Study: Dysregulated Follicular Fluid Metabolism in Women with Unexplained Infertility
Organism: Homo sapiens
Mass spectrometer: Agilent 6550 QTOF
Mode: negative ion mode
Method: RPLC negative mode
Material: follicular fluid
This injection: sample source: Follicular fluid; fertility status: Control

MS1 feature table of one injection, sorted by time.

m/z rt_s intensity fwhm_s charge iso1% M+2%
268.7945 64 1.1e5 15 - - -
270.7913 64 6.9e4 15 - - -
266.7972 64 6.5e4 16 - - -
150.8818 64 2.6e4 16 - - -
152.8788 64 2.4e4 16 - - -
210.8363 64 2.1e4 16 - - -
208.8393 64 1.6e4 16 - - -
212.8336 64 9.9e3 15 - - -
384.9275 68 1.6e5 11 - - -
170.9393 68 1.2e5 18 - - -
224.9930 68 4.3e4 18 - - -
172.9360 68 3.5e4 11 - - -
180.9679 68 2.9e4 18 - - -
126.9498 68 1.1e4 11 - - -
102.9531 68 1.1e4 11 - - -
248.9547 71 4.5e5 15 1 4 -
112.9818 71 1.5e5 21 1 2 -
154.9692 71 1.3e5 21 - - -
204.9648 71 5.9e4 21 - - -
488.9731 71 1.0e4 21 - - -
548.9276 71 7.7e3 12 - - -
546.9304 71 6.8e3 12 - - -
586.8289 71 6.7e3 21 - - -
293.0415 71 5.9e3 15 - - -
237.0860 75 2.6e6 17 1 9 4
497.1637 75 7.9e5 13 1 19 9
295.0439 75 4.7e5 21 1 9 38
373.0589 75 2.3e5 17 - - -
757.2401 75 7.3e4 13 1 26 15
555.1205 75 6.0e4 18 1 18 39
167.0160 75 5.1e4 25 1 7 -
815.1973 75 3.9e4 13 1 28 48
259.0668 75 3.8e4 17 - - -
475.1809 75 3.8e4 13 - - -
613.0784 75 3.8e4 18 1 18 71
215.0266 75 2.4e4 25 1 8 -
671.0359 75 1.9e4 18 1 19 108
873.1548 75 1.6e4 13 - - -
875.1510 75 1.5e4 13 - - -
145.0571 75 1.0e4 21 - - -
